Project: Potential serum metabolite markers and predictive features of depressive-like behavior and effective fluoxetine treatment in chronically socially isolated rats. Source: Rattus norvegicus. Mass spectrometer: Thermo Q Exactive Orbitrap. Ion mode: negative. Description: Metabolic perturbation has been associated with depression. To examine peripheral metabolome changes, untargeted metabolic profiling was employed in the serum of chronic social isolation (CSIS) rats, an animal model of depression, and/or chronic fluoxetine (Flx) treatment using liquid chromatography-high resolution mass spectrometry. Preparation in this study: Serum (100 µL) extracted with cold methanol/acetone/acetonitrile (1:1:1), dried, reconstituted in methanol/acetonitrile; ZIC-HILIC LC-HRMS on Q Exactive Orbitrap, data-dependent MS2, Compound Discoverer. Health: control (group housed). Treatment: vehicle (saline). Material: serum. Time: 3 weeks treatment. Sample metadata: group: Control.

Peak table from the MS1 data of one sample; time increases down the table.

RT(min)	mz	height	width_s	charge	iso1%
8.21	188.9500	1.7e4	40	-	-
8.26	274.0028	4.0e5	17	1	11
8.26	190.9293	1.4e5	47	-	-
8.26	824.5454	1.3e5	10	-	-
8.26	195.0516	1.3e5	17	-	-
8.26	120.0138	3.9e4	20	-	-
8.26	125.9301	1.7e4	20	-	-
8.26	144.9605	1.1e4	37	-	-
8.32	870.5866	1.3e5	14	1	45
8.32	812.5819	1.2e5	14	-	-
8.32	171.9479	7.1e4	14	-	-
8.32	816.5359	5.4e4	24	-	-
8.32	868.5728	4.5e4	10	1	43
8.32	866.5563	4.0e4	10	1	68
8.38	816.5769	2.2e5	14	1	42
8.38	800.5455	2.0e5	14	-	-
8.38	310.0966	4.8e4	10	-	-
8.38	742.5411	4.8e4	17	-	-
8.38	324.0729	4.4e4	20	-	-
8.43	776.5455	4.7e5	13	1	42
8.43	147.0463	3.9e5	13	-	-
8.43	71.0139	3.4e5	20	-	-
8.43	238.1300	3.1e5	13	-	-
8.43	101.0254	2.9e5	27	-	-
8.43	788.5457	2.8e5	13	1	46
8.43	184.0754	2.5e5	13	-	-
8.43	75.0089	2.4e5	17	-	-
8.43	238.0394	2.0e5	13	-	-
8.43	310.0019	2.0e5	13	-	-
8.43	293.1506	1.6e5	16	-	-
8.43	790.5602	1.6e5	13	-	-
8.43	522.2836	1.2e5	23	1	33
8.43	186.0724	9.8e4	13	-	-
8.43	792.5330	7.1e4	13	1	48
8.43	524.2996	5.9e4	26	-	-
8.43	89.0335	4.0e4	43	-	-
8.43	313.1141	1.3e4	13	-	-
8.49	846.5869	2.1e5	17	1	60
8.49	520.2676	2.0e5	13	-	-
8.49	764.5458	1.9e5	10	-	-
8.49	842.5560	1.8e5	17	-	-
8.49	233.0782	1.3e5	13	-	-
8.49	354.1623	1.1e5	13	-	-
8.49	844.5695	1.0e5	17	1	53
8.49	137.0256	1.0e5	16	-	-
8.49	225.5495	9.5e4	13	-	-
8.49	143.0473	9.3e4	13	-	-
8.49	193.0361	9.2e4	13	-	-
8.49	792.5750	6.5e4	13	-	-
8.49	109.0420	1.6e4	30	-	-
8.54	248.1141	4.6e5	13	-	-
8.54	144.1041	3.9e5	13	-	-
8.54	188.0936	3.4e5	13	-	-
8.54	764.5820	1.6e5	13	-	-
8.54	132.8688	1.4e5	10	-	-
8.54	858.5506	1.0e5	13	-	-
8.54	267.0721	9.9e4	10	-	-
8.54	117.0571	9.5e4	23	-	-
8.54	133.0518	6.6e4	30	-	-
8.54	204.1246	5.9e4	20	-	-
8.54	255.0723	4.5e4	20	-	-
8.54	138.0319	3.2e4	20	-	-
8.54	232.1193	2.9e4	13	-	-
8.54	125.0256	2.6e4	36	-	-
8.54	89.0425	1.6e4	47	-	-
8.60	310.1508	4.1e5	10	-	-
8.60	143.0361	4.0e5	16	-	-
8.60	180.0603	3.9e5	16	-	-
8.60	285.0826	3.9e5	23	1	10
8.60	329.0925	3.5e5	10	-	-
8.60	220.0831	2.3e5	13	-	-
8.60	335.0732	2.2e5	10	-	-
8.60	144.0467	2.1e5	10	-	-
8.60	190.0518	1.9e5	13	-	-
8.60	209.0673	1.8e5	36	-	-
8.60	144.0314	1.8e5	13	-	-
8.60	275.0539	1.5e5	10	-	-
8.60	134.8664	1.5e5	13	-	-
8.60	239.0776	1.5e5	23	-	-
8.60	245.0434	1.3e5	16	-	-
8.60	157.0992	1.3e5	10	-	-
8.60	139.0082	1.1e5	10	-	-
8.60	179.0536	1.0e5	20	-	-
8.60	85.0300	8.9e4	16	-	-
8.60	89.0026	7.9e4	152	-	-
8.60	874.5450	7.3e4	20	1	54
8.60	131.0474	5.1e4	43	-	-
8.60	182.9977	5.0e4	16	-	-
8.60	155.8753	4.4e4	39	-	-
8.60	89.0148	3.7e4	20	-	-
8.60	172.0263	2.6e4	30	-	-
8.60	95.0147	2.4e4	23	-	-
8.60	117.9300	2.4e4	30	-	-
8.60	221.0672	2.3e4	23	-	-
8.60	834.6170	2.2e4	23	-	-
8.60	116.0730	2.2e4	40	-	-
8.60	130.0522	2.0e4	33	-	-
8.60	300.0758	1.8e4	23	-	-
8.60	172.0989	1.6e4	33	-	-
8.65	147.0310	5.7e5	16	-	-
8.65	126.9372	5.6e5	39	-	-
8.65	75.0089	2.7e5	13	-	-
8.65	315.0730	2.7e5	13	-	-
8.65	116.9299	1.9e5	16	-	-
8.65	230.9973	1.6e5	13	-	-
8.65	117.0206	1.4e5	26	-	-
8.65	194.9870	1.2e5	16	-	-
8.65	457.2362	8.9e4	23	-	-
8.65	433.2360	8.2e4	20	-	-
8.65	161.0103	6.9e4	20	-	-
8.65	78.9192	6.6e4	20	-	-
8.65	261.0727	6.0e4	16	-	-
8.65	140.9874	6.0e4	39	-	-
8.65	198.9924	5.8e4	13	-	-
8.65	178.8813	5.3e4	23	-	-
8.65	447.0602	5.2e4	16	-	-
8.65	116.0366	4.3e4	16	-	-
8.65	88.0046	4.0e4	16	-	-
8.65	208.0549	3.6e4	49	-	-
8.65	177.0300	3.3e4	13	-	-
8.65	103.0047	3.2e4	26	-	-
8.65	82.0303	2.2e4	23	-	-
8.65	193.0723	2.2e4	16	-	-
8.65	98.0257	2.2e4	63	-	-
8.65	77.0155	1.5e4	36	-	-
8.71	86.0002	2.5e5	20	-	-
8.71	231.9320	2.2e5	20	-	-
8.71	263.0633	1.1e5	13	-	-
8.71	89.0471	8.1e4	16	-	-
8.71	775.8435	7.4e4	10	-	-
8.71	120.9025	6.1e4	36	-	-
8.71	99.0097	4.7e4	29	-	-
8.71	160.8980	4.5e4	29	-	-
8.71	100.9346	4.3e4	46	-	-
8.71	232.9319	3.0e4	29	-	-
8.71	104.0446	2.6e4	132	-	-
8.71	94.9728	2.5e4	56	-	-
8.71	99.0461	2.2e4	36	-	-
8.71	149.0255	1.9e4	36	-	-
8.71	110.0261	1.8e4	26	-	-
8.71	173.0464	1.8e4	23	-	-
8.71	126.0321	1.8e4	33	-	-
8.76	293.0489	1.5e5	23	-	-
8.76	306.9992	1.5e5	23	-	-
8.76	299.0981	1.3e5	23	-	-
8.76	308.9962	9.8e4	20	-	-
8.76	245.0602	8.2e4	13	-	-
8.76	342.9573	8.1e4	20	-	-
8.76	340.9602	7.8e4	20	-	-
8.76	162.8950	4.7e4	23	-	-
8.76	150.0499	4.4e4	53	-	-
8.76	175.0621	3.5e4	23	-	-
8.76	127.0162	3.5e4	96	-	-
8.76	144.9246	3.0e4	20	-	-
8.76	227.1406	2.8e4	26	-	-
8.76	236.1056	2.1e4	29	-	-
8.76	171.0673	1.1e4	43	-	-
8.82	71.0139	5.2e5	20	-	-
8.82	855.6608	4.7e5	13	1	47
8.82	293.1757	1.4e5	43	-	-
8.82	853.6443	9.4e4	13	-	-
8.82	843.6604	8.7e4	16	-	-
8.82	223.0399	5.9e4	13	-	-
8.82	115.9220	2.1e4	23	-	-
8.87	829.6445	2.1e5	13	1	53
8.87	773.5820	2.0e5	10	1	42
8.87	831.6594	1.5e5	16	1	41
8.87	89.0290	1.1e5	33	-	-
8.87	112.0169	3.0e4	53	-	-
8.93	124.0165	5.0e5	10	-	-
8.93	775.5976	2.8e5	13	1	44
8.93	381.1880	1.6e5	13	-	-
8.93	185.1191	3.0e4	16	-	-
8.93	126.0209	2.3e4	36	-	-
8.98	175.0367	2.8e5	13	-	-
8.98	173.0099	2.0e5	13	-	-
8.98	143.0711	9.5e4	13	-	-
8.98	166.0151	5.0e4	33	-	-
8.98	159.0673	4.6e4	26	-	-
8.98	165.0414	2.7e4	29	-	-
9.03	378.2415	4.6e5	13	-	-
9.03	748.4267	2.8e5	13	-	-
9.03	180.0345	1.4e5	10	-	-
9.03	146.0471	6.3e4	26	-	-
9.03	845.6758	6.1e4	20	-	-
9.03	148.0344	4.2e4	36	-	-
9.09	592.3624	6.1e5	13	-	-
9.09	632.3580	3.5e5	13	-	-
9.09	171.9479	5.5e4	33	-	-
9.09	150.9989	4.6e4	33	-	-
9.14	266.0881	2.3e5	10	-	-
9.14	62.9285	1.3e5	13	-	-
9.14	279.2330	7.9e4	17	-	-
9.14	122.0261	5.4e4	103	-	-
9.14	163.0623	5.3e4	56	-	-
9.14	183.0054	3.5e4	23	-	-
9.20	584.3572	6.1e5	17	1	33
9.20	552.3311	3.8e5	17	1	34
9.20	562.3159	2.9e5	17	-	-
9.20	608.3577	2.7e5	17	-	-
9.20	135.0860	2.6e5	13	-	-
9.20	256.0595	2.1e5	17	-	-
9.20	124.0087	1.4e5	23	-	-
9.20	494.3255	1.1e5	20	-	-
9.20	258.0569	8.9e4	23	-	-
9.20	125.9302	3.1e4	30	-	-
9.25	60.0378	5.3e5	13	-	-
9.25	154.0587	3.9e5	13	-	-
9.25	720.3941	3.9e5	13	-	-
9.25	255.2331	3.5e5	17	-	-
9.25	544.3172	2.9e5	20	1	34
9.25	61.5911	1.7e5	13	-	-
9.25	60.2615	1.1e5	17	-	-
9.25	205.0360	4.9e4	17	-	-
9.25	89.0138	4.8e4	36	-	-
9.31	710.3665	5.6e5	16	1	36
9.31	466.2936	4.4e5	13	-	-
9.31	478.2935	4.3e5	17	1	33
9.31	145.0153	3.7e5	29	-	-
9.31	198.8090	3.6e5	16	-	-
9.31	231.9320	3.4e5	16	-	-
9.31	75.0089	3.3e5	43	-	-
9.31	158.0469	5.3e4	13	-	-
9.31	187.9427	5.2e4	26	-	-
9.37	578.3020	5.6e5	20	1	35
9.37	452.2781	5.3e5	13	-	-
9.37	134.8663	5.2e5	42	-	-
9.37	552.3669	5.1e5	10	-	-
9.37	355.0670	3.7e5	16	-	-
9.37	594.2968	3.6e5	13	-	-
9.37	544.3365	3.3e5	10	-	-
9.37	136.8644	2.4e5	20	-	-
9.37	242.0522	2.1e5	29	-	-
9.37	380.2572	1.9e5	29	-	-
9.37	86.0002	1.9e5	32	-	-
9.37	157.0153	1.7e5	20	-	-
9.37	604.3262	1.5e5	23	-	-
9.37	184.0985	1.4e5	13	-	-
9.37	734.3662	1.2e5	13	-	-
9.37	66.0097	9.0e4	13	-	-
9.37	376.2255	7.1e4	13	-	-
9.37	83.0255	6.1e4	23	-	-
9.37	172.9936	4.4e4	13	-	-
9.37	62.0390	3.5e4	17	-	-
9.42	378.2415	5.5e5	16	-	-
9.42	72.9433	3.3e5	16	-	-
9.42	341.8942	2.5e5	23	-	-
9.42	326.1244	1.2e5	29	-	-
9.42	137.0255	6.2e4	46	-	-
9.42	89.0479	6.0e4	39	-	-
9.47	285.0613	3.0e5	10	-	-
9.47	207.8377	1.7e5	29	-	-
9.47	205.8403	1.6e5	13	-	-
9.53	717.1099	3.5e5	10	-	-
9.53	376.0392	3.2e5	19	-	-
9.53	215.0697	2.6e5	23	-	-
9.53	321.0391	2.5e5	23	-	-
9.53	374.0419	2.0e5	19	-	-
9.53	537.0462	1.8e5	23	-	-
9.53	482.0458	1.1e5	26	-	-
9.58	217.0162	4.3e5	16	-	-
9.58	323.0362	4.2e5	13	-	-
9.58	125.0257	3.6e5	16	-	-
9.58	303.9208	3.1e5	23	-	-
9.58	305.9180	1.5e5	23	-	-
9.58	268.0360	1.4e5	16	-	-
9.58	91.9748	1.4e5	19	-	-
9.58	83.0143	1.2e5	16	-	-
9.58	96.9231	8.5e4	58	-	-
9.58	90.0195	8.0e4	36	-	-
9.64	214.9477	5.8e5	26	-	-
9.64	246.9916	5.5e5	10	-	-
9.64	94.9259	5.3e5	26	-	-
9.64	223.0462	5.0e5	26	-	-
9.64	85.0300	4.6e5	16	-	-
9.64	165.0413	4.6e5	16	-	-
9.64	128.0367	3.6e5	42	-	-
9.64	339.8977	3.4e5	26	-	-
9.64	217.1144	2.4e5	16	-	-
9.64	95.0147	2.0e5	16	-	-
9.64	99.0097	1.9e5	19	-	-
9.64	535.0486	1.7e5	26	-	-
9.64	330.1133	1.3e5	23	-	-
9.64	447.0607	9.8e4	23	-	-
9.64	429.0418	7.9e4	16	-	-
9.69	130.0886	6.0e5	26	-	-
9.69	292.1403	4.1e5	26	-	-
9.69	89.0223	4.0e5	58	-	-
9.69	82.9545	2.6e5	19	-	-
9.69	328.1171	2.3e5	29	-	-
9.69	192.0518	1.8e5	10	-	-
9.69	214.9955	1.6e5	19	-	-
9.69	131.0726	1.4e5	39	-	-
9.74	247.0402	3.2e5	26	-	-
9.74	418.5161	3.0e5	23	-	-
9.74	419.5143	2.8e5	23	-	-
9.79	421.5115	1.4e5	23	-	-
9.85	409.9864	6.2e5	19	-	-
9.85	460.9921	6.0e5	23	-	-
9.85	515.9923	5.2e5	23	-	-
9.85	490.4895	4.4e5	16	-	-
9.85	407.9889	4.4e5	16	-	-
9.85	357.9815	4.2e5	19	-	-
9.85	623.9969	4.2e5	16	1	65
9.85	517.9894	4.0e5	23	1	32
9.85	622.9978	3.9e5	16	-	-
9.85	245.1143	3.8e5	16	-	-
9.85	408.9873	3.5e5	13	-	-
9.85	197.0228	3.4e5	32	-	-
9.85	597.4944	3.2e5	13	-	-
9.85	358.9800	2.9e5	19	-	-
9.85	596.4962	2.9e5	16	-	-
9.85	410.9845	2.8e5	16	-	-
9.85	382.4859	2.7e5	16	-	-
9.85	488.4924	2.7e5	16	-	-
9.85	411.9834	2.6e5	19	-	-
9.85	434.4895	2.6e5	13	-	-
9.85	595.4976	2.6e5	16	-	-
9.85	513.9956	2.5e5	23	-	-
9.85	491.4877	2.5e5	16	-	-
9.85	466.9832	2.5e5	23	-	-
9.85	381.4878	2.5e5	16	-	-
9.85	542.4942	2.4e5	16	-	-
9.85	436.4878	2.4e5	16	-	-
9.85	695.9995	2.2e5	16	-	-
9.85	544.4913	2.2e5	16	1	47
9.85	695.3327	2.2e5	13	-	-
9.85	696.6657	2.0e5	13	-	-
9.85	553.0211	1.9e5	23	-	-
9.85	514.9945	1.9e5	16	-	-
9.85	499.6554	1.9e5	16	-	-
9.85	497.6591	1.8e5	13	-	-
9.85	352.9888	1.7e5	19	-	-
9.85	332.4787	1.7e5	16	-	-
9.85	492.4863	1.6e5	16	-	-
9.85	570.9936	1.6e5	16	-	-
9.85	385.4814	1.6e5	16	-	-
9.85	569.9938	1.4e5	16	-	-
9.85	413.9807	1.4e5	13	-	-
9.85	500.9875	1.3e5	13	-	-
9.85	487.4933	1.3e5	13	-	-
9.85	276.4796	1.2e5	13	-	-
9.85	405.9917	1.2e5	16	-	-
9.85	675.0042	1.1e5	13	1	60
9.85	571.9922	1.1e5	13	-	-
9.85	517.3222	1.1e5	16	-	-
9.85	498.0213	1.1e5	16	-	-
9.85	608.0222	1.0e5	19	-	-
9.85	757.5038	9.3e4	16	-	-
9.85	499.0194	9.2e4	20	-	-
9.85	427.6539	9.1e4	13	-	-
9.85	406.9907	9.0e4	13	-	-
9.85	541.4957	8.6e4	13	-	-
9.85	650.4985	7.6e4	16	-	-
9.85	446.0157	7.2e4	16	-	-
9.85	660.0270	7.2e4	16	-	-
9.85	304.9774	7.2e4	16	-	-
9.85	766.0045	6.8e4	16	-	-
9.85	649.4996	6.7e4	13	-	-
9.85	765.3387	6.1e4	13	-	-
9.85	521.9834	5.8e4	16	-	-
9.85	728.0064	4.6e4	13	-	-
9.91	257.8196	6.1e5	23	-	-
9.91	255.8223	5.6e5	23	-	-
9.91	355.9847	5.6e5	19	-	-
9.91	299.9856	4.5e5	23	-	-
9.91	461.9904	3.7e5	19	-	-
9.91	305.9768	3.3e5	23	-	-
9.91	489.4908	3.1e5	20	-	-
9.91	327.4859	2.9e5	19	-	-
9.91	838.0078	2.6e5	16	1	47
9.91	353.9875	2.6e5	16	-	-
9.91	694.6667	2.5e5	16	-	-
9.91	383.4842	2.5e5	16	-	-
9.91	498.3256	2.4e5	13	-	-
9.91	598.4926	2.3e5	16	1	54
9.91	621.9997	2.2e5	16	-	-
9.91	435.4892	2.0e5	16	-	-
9.91	694.0011	1.9e5	16	-	-
9.91	836.0108	1.9e5	16	1	68
9.91	437.4854	1.8e5	16	-	-
9.91	693.3365	1.8e5	16	-	-
9.91	543.4919	1.7e5	19	-	-
9.91	259.8158	1.6e5	23	-	-
9.91	785.0034	1.6e5	13	-	-
9.91	500.3211	1.6e5	16	-	-
9.91	498.9909	1.6e5	16	-	-
9.91	568.9954	1.5e5	16	-	-
9.91	594.4996	1.5e5	16	-	-
9.91	835.0109	1.2e5	16	-	-
9.91	500.0173	1.1e5	19	-	-
9.91	621.0004	1.1e5	16	-	-
9.91	784.0054	1.1e5	16	-	-
9.91	380.4888	9.8e4	16	-	-
9.91	764.6731	9.7e4	13	-	-
9.91	697.3312	9.5e4	16	-	-
9.91	221.8429	8.4e4	16	-	-
9.91	620.0023	7.7e4	16	-	-
9.91	359.9784	7.1e4	13	-	-
9.91	459.9946	6.8e4	13	-	-
